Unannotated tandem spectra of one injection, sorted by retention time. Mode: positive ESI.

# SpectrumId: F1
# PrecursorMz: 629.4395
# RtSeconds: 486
m/z & Abundance \\
195.0998 & 14.5 \\
207.1008 & 27.9 \\
221.1162 & 10.4 \\
233.1146 & 35.7 \\
234.1203 & 12.5 \\
247.1310 & 52.0 \\
248.1308 & 8.0 \\
263.1236 & 16.1 \\
279.2384 & 7.6 \\
291.1187 & 16.8 \\
317.2072 & 87.6 \\
318.2129 & 34.4 \\
319.1562 & 7.5 \\
319.2211 & 12.1 \\
333.2053 & 23.4 \\
335.2200 & 48.4 \\
336.2184 & 8.3 \\
375.2089 & 11.8 \\
389.2297 & 22.2 \\
403.2427 & 12.6 \\
446.2962 & 7.9 \\
500.3448 & 12.5 \\
501.3252 & 22.0 \\
503.3347 & 11.5 \\
541.3497 & 100.0 \\
542.3509 & 33.7 \\
611.4297 & 21.0 \\
629.4410 & 17.7 \\

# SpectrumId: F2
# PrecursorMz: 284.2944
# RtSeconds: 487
m/z & Abundance \\
96.0785 & 2.2 \\
102.0963 & 2.3 \\
116.9887 & 1.7 \\
121.0644 & 1.5 \\
121.1073 & 1.9 \\
145.0800 & 2.0 \\
167.1089 & 1.9 \\
171.1167 & 1.5 \\
187.1519 & 2.3 \\
240.2663 & 3.1 \\
241.1994 & 3.1 \\
267.2352 & 2.0 \\
269.1641 & 2.1 \\
282.2786 & 11.0 \\
284.2935 & 100.0 \\

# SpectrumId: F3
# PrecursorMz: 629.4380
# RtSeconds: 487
m/z & Abundance \\
207.1002 & 18.3 \\
247.1306 & 20.9 \\
261.1457 & 10.6 \\
262.1505 & 5.0 \\
263.1224 & 6.2 \\
291.1176 & 4.3 \\
303.1955 & 4.1 \\
305.1366 & 17.5 \\
317.2090 & 68.6 \\
318.2092 & 8.6 \\
333.2050 & 16.1 \\
335.2174 & 20.6 \\
336.2192 & 4.5 \\
375.2143 & 8.8 \\
389.2290 & 11.4 \\
429.2520 & 4.9 \\
445.2904 & 4.9 \\
500.3427 & 12.7 \\
501.3174 & 29.6 \\
502.3236 & 9.9 \\
511.3340 & 4.4 \\
541.3483 & 100.0 \\
542.3526 & 32.7 \\
543.3554 & 6.9 \\
545.3821 & 7.0 \\
611.4276 & 23.7 \\
612.4326 & 7.2 \\
629.4390 & 16.7 \\

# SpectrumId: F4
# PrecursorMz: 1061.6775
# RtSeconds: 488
m/z & Abundance \\
333.2019 & 16.0 \\
335.2202 & 8.5 \\
557.3427 & 8.1 \\
587.3539 & 11.3 \\
589.3381 & 9.1 \\
603.3557 & 9.9 \\
629.3651 & 13.2 \\
683.4456 & 9.3 \\
699.4485 & 14.2 \\
715.4423 & 10.7 \\
717.4554 & 8.5 \\
727.4401 & 7.8 \\
729.4536 & 9.5 \\
741.4564 & 9.5 \\
755.4742 & 12.9 \\
813.4816 & 14.7 \\
814.4813 & 9.0 \\
843.5608 & 13.8 \\
889.5694 & 7.9 \\
901.5724 & 13.1 \\
939.5750 & 7.9 \\
955.5790 & 7.6 \\
973.5869 & 57.1 \\
974.5896 & 41.2 \\
975.5894 & 10.8 \\
1043.6627 & 8.6 \\
1059.6665 & 12.9 \\
1061.6765 & 100.0 \\

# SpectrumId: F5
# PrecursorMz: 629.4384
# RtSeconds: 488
m/z & Abundance \\
95.0905 & 11.1 \\
149.1360 & 8.5 \\
155.1144 & 8.0 \\
207.0993 & 48.1 \\
221.1150 & 10.4 \\
233.1167 & 9.9 \\
247.1303 & 35.5 \\
251.1226 & 7.9 \\
261.1465 & 10.2 \\
263.1194 & 12.6 \\
291.1913 & 9.3 \\
305.1438 & 12.6 \\
317.2071 & 100.0 \\
318.2074 & 23.3 \\
319.2174 & 8.9 \\
333.2026 & 35.8 \\
335.2159 & 26.0 \\
389.2289 & 11.3 \\
445.3014 & 7.9 \\
459.3039 & 8.5 \\
489.3220 & 8.6 \\
501.3179 & 45.4 \\
502.3212 & 14.3 \\
541.3458 & 69.3 \\
542.3506 & 43.4 \\
611.4310 & 32.6 \\
612.4232 & 12.0 \\
629.4420 & 30.2 \\

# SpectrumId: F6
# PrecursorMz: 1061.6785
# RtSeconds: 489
m/z & Abundance \\
333.2043 & 13.5 \\
603.3537 & 9.1 \\
617.3692 & 7.8 \\
629.3648 & 12.8 \\
683.4492 & 8.0 \\
699.4432 & 9.0 \\
713.4555 & 8.2 \\
715.4424 & 11.7 \\
729.4484 & 8.6 \\
741.4641 & 8.6 \\
749.4510 & 7.6 \\
755.4681 & 13.2 \\
795.4734 & 8.7 \\
811.4913 & 8.6 \\
813.4753 & 19.4 \\
814.4814 & 9.4 \\
827.4948 & 8.4 \\
843.5635 & 9.5 \\
867.5669 & 8.1 \\
883.5651 & 7.8 \\
901.5685 & 16.5 \\
902.5783 & 9.2 \\
973.5885 & 80.8 \\
974.5911 & 34.6 \\
975.5891 & 14.7 \\
1043.6622 & 7.9 \\
1059.6696 & 10.7 \\
1061.6781 & 100.0 \\

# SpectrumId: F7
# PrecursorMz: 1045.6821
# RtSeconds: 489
m/z & Abundance \\
265.1412 & 11.2 \\
275.1964 & 10.5 \\
333.2032 & 17.3 \\
335.2188 & 11.3 \\
505.2756 & 10.2 \\
573.3323 & 12.5 \\
588.3549 & 9.8 \\
589.3640 & 11.2 \\
601.3364 & 11.0 \\
613.3801 & 12.8 \\
629.3672 & 13.9 \\
643.3698 & 10.4 \\
683.4495 & 10.3 \\
699.4411 & 11.5 \\
716.4661 & 10.1 \\
741.4594 & 12.9 \\
755.4754 & 10.6 \\
797.4875 & 17.7 \\
811.4913 & 13.1 \\
867.5555 & 14.9 \\
885.5762 & 20.9 \\
923.5929 & 13.0 \\
940.5880 & 10.0 \\
957.5959 & 65.2 \\
958.6024 & 30.6 \\
959.5964 & 16.2 \\
1043.6738 & 18.7 \\
1045.6873 & 100.0 \\

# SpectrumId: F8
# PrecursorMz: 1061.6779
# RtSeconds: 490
m/z & Abundance \\
333.2016 & 10.0 \\
557.3471 & 8.8 \\
571.3589 & 8.7 \\
587.3524 & 9.1 \\
589.3345 & 11.2 \\
603.3508 & 13.3 \\
629.3663 & 13.7 \\
643.3787 & 8.9 \\
653.3695 & 9.0 \\
699.4460 & 8.9 \\
715.4463 & 11.2 \\
729.4591 & 10.1 \\
733.4520 & 8.8 \\
741.4612 & 15.5 \\
749.4471 & 10.8 \\
755.4694 & 20.3 \\
795.4700 & 8.8 \\
813.4761 & 22.1 \\
814.4819 & 9.9 \\
843.5627 & 9.1 \\
867.5621 & 9.9 \\
883.5551 & 9.3 \\
901.5680 & 17.0 \\
902.5665 & 12.1 \\
973.5905 & 53.2 \\
974.5936 & 38.9 \\
975.5873 & 9.0 \\
1061.6788 & 100.0 \\

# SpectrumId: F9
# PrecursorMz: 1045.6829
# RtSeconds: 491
m/z & Abundance \\
333.2032 & 11.9 \\
335.2169 & 14.9 \\
351.2122 & 9.8 \\
431.2393 & 10.2 \\
461.2498 & 9.0 \\
515.2952 & 9.5 \\
517.2705 & 9.2 \\
573.3386 & 9.9 \\
589.3699 & 9.7 \\
615.3556 & 13.2 \\
629.3660 & 13.6 \\
715.4679 & 12.5 \\
717.4541 & 11.5 \\
725.4587 & 10.0 \\
741.4681 & 11.2 \\
755.4737 & 10.3 \\
757.4384 & 9.8 \\
757.4764 & 10.7 \\
797.4820 & 17.8 \\
811.5058 & 11.0 \\
827.5652 & 11.1 \\
869.5131 & 9.1 \\
885.5720 & 18.4 \\
957.5945 & 50.0 \\
958.5974 & 26.1 \\
959.5894 & 11.7 \\
1043.6840 & 12.6 \\
1045.6852 & 100.0 \\

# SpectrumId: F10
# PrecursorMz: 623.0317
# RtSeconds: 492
m/z & Abundance \\
269.9374 & 3.9 \\
287.9474 & 4.6 \\
289.9441 & 6.2 \\
290.9267 & 5.1 \\
291.9377 & 4.0 \\
309.9510 & 3.8 \\
311.9481 & 3.8 \\
329.9599 & 3.8 \\
331.9525 & 12.6 \\
333.9501 & 4.1 \\
351.9603 & 7.8 \\
353.9549 & 5.0 \\
373.9668 & 5.0 \\
393.9704 & 22.9 \\
413.9765 & 16.3 \\
415.9720 & 14.4 \\
455.9878 & 20.1 \\
457.9827 & 8.0 \\
475.9927 & 24.1 \\
476.9949 & 3.9 \\
477.9884 & 44.1 \\
478.9883 & 4.6 \\
540.0057 & 100.0 \\
541.0081 & 12.1 \\
558.0170 & 36.3 \\
559.0191 & 5.3 \\
620.7060 & 14.3 \\
623.0324 & 98.0 \\

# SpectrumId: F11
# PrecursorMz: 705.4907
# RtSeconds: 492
m/z & Abundance \\
139.0385 & 12.8 \\
184.0746 & 100.0 \\
198.0519 & 20.0 \\
211.0587 & 27.1 \\
223.1324 & 29.4 \\
267.1213 & 25.2 \\
303.1537 & 13.8 \\
311.1487 & 20.8 \\
335.2184 & 20.7 \\
351.1778 & 12.0 \\
362.1700 & 17.1 \\
391.2440 & 16.5 \\
403.2409 & 11.6 \\
433.2519 & 14.2 \\
445.2554 & 20.8 \\
446.2585 & 15.4 \\
463.2636 & 67.9 \\
464.2654 & 12.6 \\
475.2624 & 18.1 \\
487.2653 & 74.0 \\
488.2715 & 13.4 \\
504.3729 & 11.2 \\
557.3440 & 14.1 \\
575.3527 & 42.6 \\
599.3882 & 17.5 \\
617.4039 & 80.4 \\
618.4044 & 32.8 \\
705.4822 & 13.7 \\

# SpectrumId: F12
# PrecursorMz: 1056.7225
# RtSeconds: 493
m/z & Abundance \\
109.1064 & 86.2 \\
121.1047 & 64.6 \\
145.1060 & 38.7 \\
147.1204 & 42.0 \\
151.1177 & 46.7 \\
163.1125 & 41.2 \\
173.1328 & 49.1 \\
177.1310 & 42.7 \\
229.1424 & 58.3 \\
257.1920 & 50.8 \\
259.2058 & 36.6 \\
261.2217 & 43.7 \\
275.2014 & 100.0 \\
277.2162 & 85.2 \\
331.1872 & 40.3 \\
333.2009 & 45.8 \\
389.2331 & 44.8 \\
433.2592 & 33.5 \\
603.3470 & 37.8 \\
727.4376 & 39.0 \\
741.4604 & 46.5 \\
755.4972 & 37.8 \\
757.4453 & 33.3 \\
887.5491 & 84.4 \\
889.5722 & 44.3 \\
899.5630 & 33.5 \\
901.5793 & 35.6 \\
973.5881 & 81.4 \\

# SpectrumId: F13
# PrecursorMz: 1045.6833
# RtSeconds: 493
m/z & Abundance \\
333.2036 & 8.7 \\
557.3433 & 7.7 \\
587.3521 & 8.0 \\
589.3340 & 8.4 \\
603.3472 & 7.8 \\
629.3652 & 10.7 \\
701.4529 & 8.7 \\
715.4407 & 8.6 \\
725.4546 & 9.5 \\
739.4694 & 9.9 \\
741.4536 & 10.3 \\
755.4766 & 14.5 \\
756.4755 & 7.8 \\
773.4795 & 10.6 \\
797.4855 & 16.3 \\
798.4860 & 8.1 \\
811.4943 & 9.4 \\
813.4764 & 11.5 \\
867.5594 & 11.6 \\
883.5812 & 9.5 \\
885.5705 & 21.9 \\
886.5759 & 12.4 \\
899.5845 & 8.5 \\
957.5912 & 60.4 \\
958.5928 & 32.7 \\
959.5964 & 11.1 \\
1043.6703 & 10.8 \\
1045.6799 & 100.0 \\

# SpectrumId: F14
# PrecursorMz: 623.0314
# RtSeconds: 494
m/z & Abundance \\
287.9485 & 5.1 \\
289.9441 & 6.8 \\
291.9396 & 4.7 \\
311.9478 & 3.9 \\
329.9584 & 3.8 \\
331.9521 & 9.9 \\
333.9497 & 3.9 \\
351.9588 & 9.4 \\
352.9453 & 3.8 \\
353.9539 & 4.8 \\
373.9619 & 3.8 \\
393.9695 & 22.0 \\
395.9665 & 4.6 \\
413.9753 & 13.7 \\
415.9731 & 15.6 \\
455.9872 & 17.4 \\
457.9860 & 5.4 \\
463.3408 & 5.9 \\
475.9948 & 18.3 \\
477.9884 & 35.6 \\
478.9861 & 4.4 \\
540.0058 & 100.0 \\
541.0061 & 11.7 \\
558.0165 & 28.4 \\
620.7046 & 10.5 \\
623.0325 & 95.6 \\

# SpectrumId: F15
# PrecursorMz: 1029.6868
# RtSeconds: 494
m/z & Abundance \\
145.1021 & 9.5 \\
195.0642 & 11.5 \\
303.2305 & 15.3 \\
333.2046 & 16.0 \\
335.2168 & 12.2 \\
365.1682 & 10.1 \\
433.2506 & 13.5 \\
587.3470 & 15.0 \\
625.3751 & 9.1 \\
629.3671 & 11.6 \\
639.3838 & 9.2 \\
685.4651 & 10.6 \\
697.4706 & 9.9 \\
699.4417 & 11.5 \\
702.4570 & 11.6 \\
798.4992 & 9.9 \\
867.5767 & 16.5 \\
869.5773 & 14.1 \\
870.5822 & 10.5 \\
883.5746 & 9.2 \\
923.5760 & 9.6 \\
941.6017 & 42.1 \\
942.6011 & 22.9 \\
943.5994 & 11.3 \\
1011.6680 & 9.1 \\
1027.6600 & 17.5 \\
1027.6954 & 20.3 \\
1029.6879 & 100.0 \\

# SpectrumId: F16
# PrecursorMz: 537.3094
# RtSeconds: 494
m/z & Abundance \\
282.2786 & 0.6 \\
284.3300 & 2.2 \\
285.3347 & 0.7 \\
537.3087 & 100.0 \\

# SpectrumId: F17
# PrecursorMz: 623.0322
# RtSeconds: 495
m/z & Abundance \\
289.9438 & 5.9 \\
329.9581 & 4.5 \\
331.9529 & 8.9 \\
351.9622 & 7.7 \\
353.9578 & 4.3 \\
393.9690 & 20.2 \\
413.9753 & 11.3 \\
415.9713 & 11.8 \\
455.9864 & 16.4 \\
457.9799 & 6.5 \\
475.9918 & 17.7 \\
477.9880 & 32.9 \\
478.9887 & 3.9 \\
540.0059 & 87.1 \\
541.0057 & 11.7 \\
558.0153 & 32.2 \\
620.7078 & 11.9 \\
623.0319 & 100.0 \\

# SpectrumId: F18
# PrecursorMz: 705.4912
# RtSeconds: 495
m/z & Abundance \\
184.0750 & 100.0 \\
198.0526 & 5.1 \\
207.1000 & 18.9 \\
211.0578 & 5.4 \\
253.1064 & 6.1 \\
263.1288 & 8.8 \\
317.2072 & 5.1 \\
335.1447 & 14.5 \\
391.2478 & 5.7 \\
405.2191 & 7.3 \\
423.2338 & 20.9 \\
424.2336 & 8.7 \\
435.2315 & 10.9 \\
447.2323 & 10.4 \\
448.2434 & 6.4 \\
463.2627 & 14.0 \\
464.2639 & 6.1 \\
475.2682 & 6.5 \\
487.2693 & 33.2 \\
488.2664 & 10.1 \\
504.3777 & 7.3 \\
557.3435 & 20.2 \\
559.3646 & 6.2 \\
575.3558 & 32.2 \\
576.3598 & 13.3 \\
577.3698 & 22.8 \\
617.4000 & 12.6 \\
618.4039 & 6.7 \\

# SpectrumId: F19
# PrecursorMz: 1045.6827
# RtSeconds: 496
m/z & Abundance \\
333.1731 & 13.8 \\
547.3190 & 14.0 \\
587.3519 & 20.2 \\
589.3612 & 17.0 \\
603.3503 & 17.5 \\
629.3695 & 18.2 \\
697.4183 & 15.1 \\
699.4558 & 17.3 \\
701.4614 & 18.0 \\
715.4648 & 15.2 \\
741.4523 & 15.1 \\
743.4752 & 19.0 \\
747.4702 & 13.9 \\
795.4792 & 27.4 \\
796.4782 & 15.0 \\
826.5475 & 14.2 \\
865.5519 & 19.4 \\
871.5570 & 14.2 \\
873.5724 & 23.5 \\
883.5663 & 29.2 \\
885.5690 & 23.7 \\
921.5853 & 13.6 \\
955.5723 & 57.8 \\
956.5854 & 32.9 \\
957.5941 & 34.6 \\
958.5941 & 20.4 \\
1043.6686 & 100.0 \\
1045.6862 & 86.0 \\

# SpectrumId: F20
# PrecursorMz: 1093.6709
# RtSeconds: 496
m/z & Abundance \\
251.1252 & 17.7 \\
267.1235 & 19.5 \\
281.1335 & 19.8 \\
333.2093 & 16.4 \\
393.2183 & 16.3 \\
405.2272 & 27.8 \\
407.2414 & 15.7 \\
461.2528 & 18.3 \\
465.2441 & 18.9 \\
489.2413 & 16.3 \\
503.2566 & 17.3 \\
587.3486 & 16.0 \\
589.3297 & 19.4 \\
591.3409 & 15.3 \\
603.3504 & 15.9 \\
615.3500 & 33.2 \\
619.3391 & 18.8 \\
633.3615 & 20.0 \\
645.3537 & 16.1 \\
661.3539 & 19.8 \\
703.4373 & 17.0 \\
749.4371 & 15.7 \\
761.4573 & 16.2 \\
771.4675 & 15.7 \\
787.4624 & 21.1 \\
921.5627 & 31.7 \\
922.5709 & 15.9 \\
1093.6761 & 100.0 \\

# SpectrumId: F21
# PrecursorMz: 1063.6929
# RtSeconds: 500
m/z & Abundance \\
324.1571 & 5.8 \\
405.2171 & 5.4 \\
489.2432 & 6.0 \\
531.3297 & 5.5 \\
555.3297 & 5.5 \\
575.3550 & 5.4 \\
587.3524 & 6.4 \\
589.3392 & 9.3 \\
601.3693 & 5.8 \\
603.3545 & 10.2 \\
615.3427 & 7.1 \\
629.3619 & 6.8 \\
699.4384 & 6.1 \\
715.4365 & 5.3 \\
729.4624 & 7.6 \\
743.4711 & 10.7 \\
757.4672 & 7.8 \\
889.5605 & 11.1 \\
890.5510 & 6.0 \\
890.5840 & 6.1 \\
901.5941 & 9.4 \\
903.5867 & 17.3 \\
904.5797 & 10.4 \\
917.5963 & 7.5 \\
933.5546 & 10.8 \\
1029.6885 & 5.6 \\
1061.6743 & 15.8 \\
1063.6926 & 100.0 \\

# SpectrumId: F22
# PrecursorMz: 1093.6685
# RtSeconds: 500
m/z & Abundance \\
265.1421 & 14.2 \\
405.2251 & 19.0 \\
431.2363 & 15.4 \\
447.2314 & 14.8 \\
461.2502 & 15.5 \\
477.2464 & 17.5 \\
561.3411 & 20.4 \\
575.3605 & 17.5 \\
577.3328 & 44.4 \\
578.3376 & 15.2 \\
589.3313 & 20.3 \\
591.3539 & 16.9 \\
603.3593 & 15.9 \\
615.3481 & 16.2 \\
631.3497 & 17.7 \\
643.3489 & 16.6 \\
645.3677 & 19.7 \\
649.3546 & 12.5 \\
659.3763 & 18.9 \\
661.3582 & 26.5 \\
671.4520 & 14.2 \\
703.4387 & 14.4 \\
749.4496 & 37.5 \\
750.4489 & 23.8 \\
805.4783 & 24.2 \\
921.5563 & 57.8 \\
922.5581 & 31.6 \\
1093.6639 & 100.0 \\

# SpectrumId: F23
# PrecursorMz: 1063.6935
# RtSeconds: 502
m/z & Abundance \\
221.1186 & 7.3 \\
259.2038 & 7.9 \\
405.2180 & 8.1 \\
573.3289 & 8.1 \\
589.3324 & 13.0 \\
590.3262 & 8.1 \\
603.3486 & 13.3 \\
613.3375 & 13.4 \\
615.3438 & 10.5 \\
629.3773 & 7.3 \\
715.4300 & 10.1 \\
729.4547 & 7.2 \\
739.4498 & 10.5 \\
741.4640 & 10.2 \\
743.4709 & 11.5 \\
755.4507 & 6.9 \\
773.4447 & 16.8 \\
789.4734 & 7.1 \\
889.5661 & 14.5 \\
901.5919 & 9.1 \\
903.5852 & 29.3 \\
904.5848 & 10.3 \\
917.6004 & 9.4 \\
918.5898 & 8.6 \\
933.5566 & 14.3 \\
934.5532 & 14.2 \\
1061.6720 & 24.2 \\
1063.6914 & 100.0 \\

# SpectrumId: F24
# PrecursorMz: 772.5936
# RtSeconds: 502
m/z & Abundance \\
131.0888 & 7.6 \\
133.1054 & 15.8 \\
135.1209 & 9.2 \\
138.0967 & 8.2 \\
145.1051 & 8.7 \\
184.0752 & 32.3 \\
231.2125 & 9.1 \\
245.2283 & 16.5 \\
247.2421 & 12.9 \\
257.2279 & 37.6 \\
258.2303 & 14.0 \\
274.2523 & 44.9 \\
275.2364 & 64.6 \\
276.2383 & 17.3 \\
280.2645 & 19.9 \\
282.2784 & 21.2 \\
292.2632 & 61.6 \\
293.2630 & 13.4 \\
300.2898 & 100.0 \\
301.2947 & 20.2 \\
310.2714 & 14.5 \\
364.3211 & 11.3 \\
392.3530 & 7.8 \\
556.5012 & 8.7 \\
574.5181 & 34.3 \\
575.5247 & 12.8 \\
592.5266 & 19.8 \\
593.5338 & 9.3 \\

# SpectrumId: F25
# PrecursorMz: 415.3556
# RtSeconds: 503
m/z & Abundance \\
95.0912 & 16.9 \\
107.0540 & 7.7 \\
107.0915 & 9.9 \\
109.1069 & 19.5 \\
123.1197 & 12.5 \\
135.1197 & 23.6 \\
137.1363 & 6.9 \\
147.1194 & 12.2 \\
157.1047 & 12.6 \\
159.1201 & 11.5 \\
160.1269 & 8.5 \\
161.0947 & 8.5 \\
163.1152 & 11.1 \\
173.1346 & 11.6 \\
175.1129 & 30.0 \\
183.1188 & 9.6 \\
187.1485 & 7.1 \\
189.1284 & 7.3 \\
197.1329 & 7.5 \\
201.1309 & 7.0 \\
213.1653 & 13.4 \\
219.2107 & 7.1 \\
233.2277 & 11.8 \\
261.2557 & 6.9 \\
301.1364 & 12.9 \\
379.3339 & 22.5 \\
397.3460 & 24.4 \\
415.3548 & 100.0 \\

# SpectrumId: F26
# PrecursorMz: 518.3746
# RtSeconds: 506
m/z & Abundance \\
249.0686 & 5.4 \\
305.1300 & 27.7 \\
306.1348 & 4.6 \\
361.1917 & 100.0 \\
362.1959 & 21.5 \\
363.1988 & 2.2 \\
417.2548 & 35.8 \\
418.2577 & 9.4 \\
473.3165 & 12.4 \\
474.3212 & 3.1 \\

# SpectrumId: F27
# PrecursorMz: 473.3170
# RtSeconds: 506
m/z & Abundance \\
249.0676 & 26.5 \\
250.0706 & 4.7 \\
305.1291 & 60.5 \\
306.1336 & 11.4 \\
361.1919 & 100.0 \\
362.1951 & 22.0 \\
363.2005 & 3.1 \\
417.2546 & 13.5 \\
418.2576 & 4.3 \\

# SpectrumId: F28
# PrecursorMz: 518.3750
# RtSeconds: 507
m/z & Abundance \\
249.0669 & 6.4 \\
305.1298 & 27.1 \\
306.1330 & 6.7 \\
361.1914 & 100.0 \\
362.1956 & 25.1 \\
363.1985 & 2.8 \\
417.2526 & 32.5 \\
418.2587 & 10.8 \\
473.3152 & 11.4 \\

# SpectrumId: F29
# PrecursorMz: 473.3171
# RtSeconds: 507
m/z & Abundance \\
106.0549 & 5.8 \\
249.0684 & 26.5 \\
250.0728 & 3.6 \\
305.1293 & 66.2 \\
306.1326 & 13.0 \\
361.1911 & 100.0 \\
362.1965 & 14.7 \\
363.1902 & 3.2 \\
417.2542 & 18.4 \\
418.2536 & 2.4 \\

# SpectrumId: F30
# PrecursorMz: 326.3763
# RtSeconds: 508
m/z & Abundance \\
100.0839 & 3.9 \\
123.0423 & 3.3 \\
138.1334 & 3.1 \\
139.1141 & 3.5 \\
160.0778 & 2.6 \\
194.1509 & 2.5 \\
222.1504 & 2.7 \\
223.1492 & 2.5 \\
233.8976 & 2.5 \\
244.1890 & 2.5 \\
256.2261 & 3.8 \\
282.2630 & 2.5 \\
282.3150 & 5.6 \\
284.2925 & 4.6 \\
284.3389 & 2.5 \\
324.3279 & 6.6 \\
324.3675 & 6.8 \\
326.3760 & 100.0 \\

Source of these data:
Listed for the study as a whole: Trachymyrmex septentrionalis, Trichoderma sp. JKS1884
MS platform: maXis
This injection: time: day 0; extract: dichloromethane:methanol 2:1; material: fungus garden; treatment: untreated (dry)
Dataset: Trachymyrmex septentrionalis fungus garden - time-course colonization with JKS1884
